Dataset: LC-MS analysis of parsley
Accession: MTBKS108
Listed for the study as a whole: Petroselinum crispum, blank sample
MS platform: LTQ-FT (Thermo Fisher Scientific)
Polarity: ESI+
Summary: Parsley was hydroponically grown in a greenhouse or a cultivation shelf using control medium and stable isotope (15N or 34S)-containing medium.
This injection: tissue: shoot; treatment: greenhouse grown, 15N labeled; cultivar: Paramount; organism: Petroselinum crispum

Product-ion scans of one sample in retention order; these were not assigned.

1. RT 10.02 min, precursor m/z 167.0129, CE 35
69.0209 (11)
72.9400 (13)
123.0029 (31)
138.9918 (100)
141.0501 (51)
147.0550 (15)
148.9789 (28)
154.9793 (67)

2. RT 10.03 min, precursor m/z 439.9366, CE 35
239.8131 (22)
311.0695 (22)
323.2889 (23)
325.3597 (64)
326.1334 (97)
327.0789 (38)
339.9589 (18)
343.4148 (25)
346.2583 (23)
369.1003 (36)
379.7816 (20)
382.3596 (16)
393.4130 (100)
394.0541 (71)
397.0305 (26)
410.2065 (27)
410.9386 (19)
411.8725 (51)
413.1272 (20)
417.0353 (23)
427.1840 (18)
430.1226 (16)

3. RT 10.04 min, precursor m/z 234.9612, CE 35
121.9852 (9)
136.0552 (7)
140.0997 (3)
155.0687 (3)
163.0975 (4)
165.8725 (2)
173.1801 (3)
175.0563 (15)
179.0547 (62)
183.0148 (4)
188.0935 (23)
189.0288 (100)
189.9098 (2)
190.9183 (67)
193.1558 (6)
197.9069 (7)
204.9996 (14)
206.9274 (42)
213.8957 (22)
216.0797 (8)
216.9446 (69)
218.8827 (3)

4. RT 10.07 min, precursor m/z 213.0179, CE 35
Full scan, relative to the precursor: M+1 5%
70.9770 (3)
88.0914 (6)
109.0344 (7)
112.0679 (3)
135.0797 (4)
138.9599 (4)
143.0906 (6)
148.9443 (57)
153.1201 (4)
154.1033 (13)
155.0116 (15)
158.9485 (4)
164.9336 (7)
166.9864 (100)
168.9557 (45)
169.8894 (24)
171.1653 (7)
172.0242 (27)
176.0942 (5)
182.9685 (65)
191.9090 (39)
195.0827 (80)

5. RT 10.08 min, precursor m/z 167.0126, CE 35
125.9413 (100)

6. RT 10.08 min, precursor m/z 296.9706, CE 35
182.8703 (100)
200.8760 (16)
249.2787 (1)
250.1736 (2)
251.1458 (11)
253.0229 (4)
255.2635 (1)
256.0100 (2)
268.1649 (1)
269.0142 (2)
279.0506 (1)

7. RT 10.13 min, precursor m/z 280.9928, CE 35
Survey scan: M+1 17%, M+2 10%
128.0608 (8)
135.1183 (7)
147.9174 (9)
165.0538 (31)
179.1262 (9)
192.7880 (8)
211.2030 (7)
217.0358 (10)
225.1822 (15)
227.2106 (9)
234.0214 (11)
235.0346 (61)
237.0621 (37)
238.0403 (13)
239.0087 (10)
239.9710 (52)
253.2397 (11)
253.9026 (7)
257.8012 (8)
262.2428 (8)
263.1981 (38)
264.9800 (100)

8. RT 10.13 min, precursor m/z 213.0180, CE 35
96.9358 (5)
115.0041 (6)
126.9269 (7)
137.1445 (4)
138.8451 (4)
145.1181 (4)
148.9348 (26)
153.9931 (12)
154.9812 (15)
164.9733 (7)
166.9343 (94)
168.9519 (30)
169.9853 (13)
170.9938 (15)
171.9792 (100)
177.0098 (6)
181.0375 (8)
183.0149 (46)
185.0230 (36)
185.9560 (5)
191.9661 (45)
195.1274 (53)

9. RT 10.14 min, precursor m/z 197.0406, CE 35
95.0537 (10)
104.9091 (29)
112.0622 (12)
112.8804 (22)
115.1068 (15)
119.0176 (23)
123.1516 (11)
134.9188 (47)
136.8847 (29)
140.1584 (38)
140.9378 (11)
150.9417 (100)
153.0223 (52)
155.2025 (47)
155.9010 (37)
161.2061 (11)
169.0090 (91)
170.8183 (14)
175.1787 (7)
176.0128 (15)
178.9396 (90)
184.8779 (17)

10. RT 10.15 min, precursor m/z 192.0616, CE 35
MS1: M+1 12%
71.9158 (7)
103.9816 (20)
104.9727 (18)
118.9995 (72)
123.0635 (4)
133.0509 (9)
134.8333 (7)
144.9189 (7)
146.1209 (20)
147.1755 (20)
148.0526 (16)
149.0083 (10)
151.1339 (74)
155.9897 (56)
162.9495 (11)
164.1477 (26)
170.9395 (100)
172.8004 (7)
177.0836 (8)

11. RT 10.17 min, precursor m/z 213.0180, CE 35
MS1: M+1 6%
88.0489 (4)
111.0832 (5)
145.1060 (3)
149.0134 (8)
150.9022 (3)
152.9935 (3)
154.0256 (3)
155.0491 (13)
158.8409 (3)
165.0612 (8)
166.8328 (100)
168.9011 (12)
170.1885 (3)
171.8445 (84)
177.2291 (8)
183.0460 (20)
184.9430 (21)
192.0223 (14)
195.0802 (50)
195.8549 (3)
199.1439 (5)
203.9275 (19)

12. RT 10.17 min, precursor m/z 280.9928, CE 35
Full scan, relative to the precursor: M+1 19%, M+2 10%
127.9431 (2)
142.0187 (1)
165.1382 (6)
181.9911 (2)
182.9816 (1)
192.8408 (2)
202.0054 (2)
217.0620 (4)
222.9857 (3)
227.1200 (2)
228.0596 (4)
235.1468 (11)
237.1116 (8)
239.8460 (100)
245.2260 (2)
251.2856 (3)
252.7212 (16)
258.2269 (6)
263.1586 (22)
265.0186 (10)
271.7386 (2)
273.8068 (2)

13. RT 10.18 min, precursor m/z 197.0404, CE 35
73.0129 (4)
84.8716 (22)
92.9781 (5)
94.9849 (11)
105.0357 (47)
108.9913 (12)
112.8524 (7)
119.0199 (7)
123.1089 (5)
135.0628 (5)
136.9257 (16)
141.0769 (6)
150.9946 (60)
153.0453 (65)
155.0639 (42)
161.0482 (17)
161.9662 (5)
168.9505 (28)
176.2150 (70)
179.0782 (100)
186.8302 (13)
188.9887 (10)

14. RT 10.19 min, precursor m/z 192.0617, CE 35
71.9431 (2)
99.0437 (3)
119.0273 (13)
121.1614 (5)
130.0731 (4)
135.0479 (10)
136.0080 (6)
146.0789 (20)
147.0249 (7)
149.9223 (43)
150.8906 (58)
156.0614 (7)
160.1162 (2)
161.1733 (5)
163.8169 (14)
169.1666 (3)
170.9076 (100)
172.8303 (19)
173.8938 (36)
176.0043 (7)
179.7976 (48)
182.9138 (23)

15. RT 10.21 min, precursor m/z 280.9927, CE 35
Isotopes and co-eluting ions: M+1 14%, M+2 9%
84.0353 (8)
94.8882 (10)
127.8789 (17)
165.1050 (28)
171.1703 (12)
187.1342 (10)
200.0984 (9)
221.1278 (31)
223.1638 (8)
225.2740 (13)
234.1008 (10)
235.1222 (48)
236.9712 (41)
245.2510 (14)
252.8982 (21)
258.2356 (15)
262.2373 (17)
263.1394 (95)
265.0684 (100)
266.0824 (9)
267.1713 (8)
271.1356 (15)

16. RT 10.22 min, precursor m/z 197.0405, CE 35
84.8663 (11)
95.0170 (6)
104.9462 (33)
109.0738 (9)
118.9802 (17)
123.0833 (12)
133.0748 (19)
135.0226 (22)
137.0536 (15)
139.1110 (9)
140.9623 (20)
150.9348 (42)
152.9205 (26)
155.0466 (10)
155.9616 (9)
160.9740 (9)
169.0791 (33)
175.0865 (7)
176.0998 (28)
179.0339 (100)
185.2361 (15)
188.0379 (15)

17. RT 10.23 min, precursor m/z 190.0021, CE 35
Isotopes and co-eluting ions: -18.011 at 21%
110.9854 (1)
111.9128 (2)
115.0361 (2)
119.0100 (3)
128.9186 (22)
129.9802 (28)
131.0158 (12)
144.0367 (21)
145.0319 (6)
145.9975 (7)
147.0690 (19)
148.0376 (26)
149.0275 (4)
152.1080 (3)
160.0263 (2)
162.0808 (3)
168.9080 (100)
171.2171 (20)
172.0790 (11)
173.2174 (3)
174.9970 (2)
183.2327 (3)

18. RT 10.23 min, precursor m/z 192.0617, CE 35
106.0998 (6)
107.0802 (6)
111.9086 (4)
119.0902 (28)
119.8410 (4)
126.9741 (6)
135.1101 (8)
136.1648 (5)
146.0223 (20)
150.1661 (32)
150.9108 (77)
156.1334 (15)
160.1559 (13)
163.9698 (32)
167.0084 (5)
170.9307 (100)
173.9509 (23)
175.0457 (6)
176.0928 (12)
176.9845 (5)
180.9264 (4)
192.0637 (15)

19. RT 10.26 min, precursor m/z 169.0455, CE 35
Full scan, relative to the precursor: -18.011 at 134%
109.0654 (1)
127.8839 (100)
145.8946 (5)
148.0485 (2)
151.0168 (2)

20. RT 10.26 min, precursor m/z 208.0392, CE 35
88.9802 (4)
122.9699 (2)
131.1356 (4)
133.1352 (6)
134.0543 (5)
138.0509 (4)
145.0411 (4)
145.8970 (5)
148.9070 (3)
151.0579 (13)
152.1936 (6)
161.9689 (27)
167.0117 (100)
171.0795 (2)
176.0459 (3)
177.1186 (2)
180.0623 (5)
184.8885 (10)
189.1189 (5)
190.0883 (18)
195.8092 (6)
199.0106 (5)

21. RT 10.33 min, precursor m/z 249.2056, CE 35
97.0286 (2)
114.8728 (37)
116.9419 (16)
159.0111 (2)
161.1155 (1)
173.1369 (100)
174.9987 (6)
177.0684 (1)
189.0910 (5)
191.0208 (2)
191.7970 (1)
193.0410 (2)
203.0187 (22)
204.9878 (5)
205.9170 (1)
221.0675 (3)
226.1574 (1)
227.9868 (4)
230.9485 (32)
235.0741 (2)

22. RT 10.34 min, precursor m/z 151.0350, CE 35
109.8742 (100)
127.8966 (4)
132.9875 (1)

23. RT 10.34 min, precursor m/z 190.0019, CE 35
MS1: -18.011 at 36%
81.9539 (3)
84.9401 (2)
121.9887 (2)
127.0658 (3)
128.9446 (6)
129.9674 (34)
130.9736 (21)
143.9252 (57)
144.9846 (9)
146.1102 (11)
146.9610 (16)
147.9426 (26)
158.0275 (3)
160.1251 (2)
160.9496 (3)
162.0717 (3)
169.1107 (100)
171.0496 (12)
172.0594 (40)
173.1172 (8)
180.8302 (8)
187.0946 (2)

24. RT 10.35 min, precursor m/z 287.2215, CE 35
161.0156 (6)
172.8734 (5)
174.9497 (26)
186.9490 (12)
198.9616 (6)
201.0663 (10)
202.9034 (100)
213.1057 (8)
215.1027 (6)
222.9448 (26)
224.9138 (34)
227.1895 (5)
241.0095 (25)
243.0966 (14)
245.7916 (60)
258.2697 (22)
259.0656 (17)
260.1285 (6)
263.7627 (23)
269.2200 (97)
274.9805 (24)
279.2144 (6)

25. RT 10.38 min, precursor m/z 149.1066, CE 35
85.0410 (2)
130.9438 (100)

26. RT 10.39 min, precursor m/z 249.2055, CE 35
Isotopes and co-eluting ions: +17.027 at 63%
100.9465 (6)
104.9662 (1)
114.8540 (35)
116.9637 (11)
159.0165 (1)
172.9653 (100)
174.9793 (6)
186.8730 (2)
188.9058 (7)
202.9290 (29)
204.7610 (2)
207.8471 (3)
213.1100 (1)
221.0007 (6)
228.2360 (2)
231.0868 (20)
240.0343 (2)

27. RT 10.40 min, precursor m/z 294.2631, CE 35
172.9737 (3)
234.9880 (3)
246.2267 (2)
247.9152 (10)
249.0492 (100)
252.8574 (5)
258.2134 (1)
267.2113 (1)
276.0003 (8)
277.2705 (1)

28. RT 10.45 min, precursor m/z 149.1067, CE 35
85.0414 (2)
131.0182 (100)

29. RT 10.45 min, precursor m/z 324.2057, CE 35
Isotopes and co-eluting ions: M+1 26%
212.0875 (3)
268.2161 (100)

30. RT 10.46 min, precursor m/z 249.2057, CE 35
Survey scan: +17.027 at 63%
96.9671 (2)
100.9166 (7)
104.8954 (2)
115.0154 (28)
117.0034 (10)
123.0804 (1)
130.9640 (1)
151.0129 (1)
158.9425 (2)
160.0831 (1)
173.0041 (100)
174.9061 (6)
186.9920 (2)
189.1388 (5)
193.1515 (3)
203.0462 (38)
204.9543 (4)
208.0513 (2)
209.0791 (1)
220.9883 (6)
228.2119 (2)
231.0626 (20)

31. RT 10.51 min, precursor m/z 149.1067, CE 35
85.0683 (2)
130.9447 (100)

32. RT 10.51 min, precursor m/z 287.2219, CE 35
125.0506 (7)
161.0774 (7)
170.9576 (4)
172.8288 (4)
174.9996 (7)
199.0753 (5)
201.1613 (7)
203.1714 (39)
215.0869 (7)
222.8756 (9)
225.0524 (33)
227.0253 (3)
228.2753 (3)
231.0434 (5)
241.1940 (24)
243.0093 (13)
245.1801 (4)
245.9576 (15)
257.0740 (7)
259.0450 (16)
267.1327 (6)
269.1395 (100)

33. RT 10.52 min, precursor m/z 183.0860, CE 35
104.9732 (2)
123.0291 (2)
129.0062 (2)
141.9140 (100)
147.0509 (11)
164.9482 (21)

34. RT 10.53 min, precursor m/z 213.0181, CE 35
87.9356 (8)
97.0318 (4)
110.8674 (4)
130.9912 (5)
140.9950 (6)
149.1351 (4)
150.8309 (4)
153.0372 (4)
154.0933 (4)
166.8776 (39)
169.0110 (6)
172.0178 (15)
177.0288 (13)
180.9896 (4)
185.1366 (16)
188.9367 (4)
190.9269 (6)
192.8097 (10)
195.1681 (100)
200.8916 (9)
203.9406 (4)
210.2536 (6)

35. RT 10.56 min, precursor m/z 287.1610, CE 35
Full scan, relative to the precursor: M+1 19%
143.0743 (4)
151.1552 (5)
156.1671 (5)
160.9555 (5)
174.8228 (10)
184.0508 (6)
187.0547 (23)
188.9547 (4)
199.0375 (20)
202.1871 (16)
203.0883 (100)
215.0834 (6)
222.9696 (9)
225.0854 (34)
226.2242 (5)
228.0086 (4)
231.1106 (7)
241.1291 (18)
243.0508 (19)
246.0833 (10)
257.0394 (7)
266.1185 (13)

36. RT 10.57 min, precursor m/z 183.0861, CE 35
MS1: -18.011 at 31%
68.9366 (1)
104.9581 (2)
122.9858 (2)
128.9614 (2)
141.8590 (100)
146.9255 (14)
165.0490 (25)

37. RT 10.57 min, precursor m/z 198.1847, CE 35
68.8938 (39)
72.0038 (10)
79.0078 (20)
80.9572 (46)
82.9280 (100)
85.9191 (15)
93.0423 (48)
94.9292 (40)
99.9966 (36)
107.0708 (49)
109.0915 (15)
114.0265 (27)
120.9976 (50)
123.1302 (10)
124.0735 (10)
125.0011 (25)
127.9682 (36)
135.0958 (15)
139.0180 (11)
156.9073 (13)
163.1276 (22)
180.0751 (32)

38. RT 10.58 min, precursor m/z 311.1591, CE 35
131.0898 (1)
149.0694 (3)
224.9750 (11)
226.9947 (38)
257.2379 (1)
265.0185 (5)
269.9738 (2)
275.1745 (28)
283.1593 (5)
293.1426 (100)

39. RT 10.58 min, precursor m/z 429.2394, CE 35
185.0804 (13)
195.1324 (11)
224.9694 (18)
247.0091 (29)
261.0945 (12)
276.8281 (14)
292.7029 (27)
295.2633 (17)
298.9749 (21)
316.0862 (24)
336.7767 (11)
338.2460 (15)
344.9914 (100)
358.1546 (13)
366.9297 (21)
369.3214 (48)
371.0507 (24)
383.1030 (78)
385.1518 (17)
393.3122 (50)
410.7246 (15)
411.3291 (86)

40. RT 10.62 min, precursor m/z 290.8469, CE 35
122.9156 (2)
206.8256 (100)

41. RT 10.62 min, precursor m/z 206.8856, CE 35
117.0630 (5)
121.0903 (17)
123.8456 (11)
128.9657 (12)
130.1139 (11)
131.0268 (57)
133.0271 (12)
135.1401 (5)
142.0828 (7)
143.1305 (11)
146.9137 (24)
147.8569 (6)
151.0161 (28)
161.0096 (22)
163.0115 (17)
165.0748 (10)
166.0151 (11)
176.1481 (19)
177.0778 (16)
178.0380 (9)
178.9400 (14)
188.9035 (100)

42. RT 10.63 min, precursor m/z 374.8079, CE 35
290.8042 (100)

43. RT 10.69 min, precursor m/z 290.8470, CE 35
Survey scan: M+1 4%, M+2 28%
122.7898 (2)
206.7934 (100)

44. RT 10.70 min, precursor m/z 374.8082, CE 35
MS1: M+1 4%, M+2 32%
290.6924 (100)

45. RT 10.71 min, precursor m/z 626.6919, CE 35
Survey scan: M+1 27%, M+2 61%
290.9124 (2)
458.5339 (18)
542.4644 (100)

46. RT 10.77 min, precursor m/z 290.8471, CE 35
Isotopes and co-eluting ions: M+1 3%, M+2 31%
122.8104 (2)
206.7850 (100)

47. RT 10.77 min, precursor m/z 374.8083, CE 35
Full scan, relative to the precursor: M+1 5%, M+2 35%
290.7435 (100)

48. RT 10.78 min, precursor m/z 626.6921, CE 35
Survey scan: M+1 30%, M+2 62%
290.8124 (2)
458.0826 (3)
458.6903 (12)
542.4656 (100)

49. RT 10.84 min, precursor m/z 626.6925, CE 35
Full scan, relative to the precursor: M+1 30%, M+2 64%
290.8716 (2)
458.5449 (15)
542.4391 (100)

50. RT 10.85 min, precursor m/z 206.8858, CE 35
122.8354 (100)

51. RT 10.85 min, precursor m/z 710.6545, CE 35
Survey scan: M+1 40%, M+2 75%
290.8537 (5)
374.7592 (2)
458.5504 (24)
542.4078 (100)
625.7311 (2)
626.4690 (16)

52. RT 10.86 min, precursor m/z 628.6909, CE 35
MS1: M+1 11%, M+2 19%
290.7523 (1)
292.7737 (1)
458.4988 (6)
542.4805 (13)
544.4767 (100)

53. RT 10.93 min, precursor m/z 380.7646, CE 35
212.9323 (2)
296.7303 (100)

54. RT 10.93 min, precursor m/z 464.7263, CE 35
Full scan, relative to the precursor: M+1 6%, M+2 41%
380.7232 (100)

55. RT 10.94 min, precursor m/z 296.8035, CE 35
212.8260 (100)

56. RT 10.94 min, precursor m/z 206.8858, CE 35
107.0626 (5)
113.0536 (29)
121.0513 (5)
129.9516 (10)
131.0827 (100)
135.1230 (13)
144.9488 (3)
147.0074 (6)
187.9000 (5)
189.1818 (27)
193.0724 (7)

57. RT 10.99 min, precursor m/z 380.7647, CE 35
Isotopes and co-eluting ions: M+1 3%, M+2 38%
212.8629 (2)
296.7866 (100)

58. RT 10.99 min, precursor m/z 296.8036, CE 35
212.8048 (100)

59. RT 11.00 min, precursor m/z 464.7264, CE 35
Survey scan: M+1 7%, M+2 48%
380.6738 (100)

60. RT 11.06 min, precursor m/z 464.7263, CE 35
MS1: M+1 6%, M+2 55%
380.7137 (100)
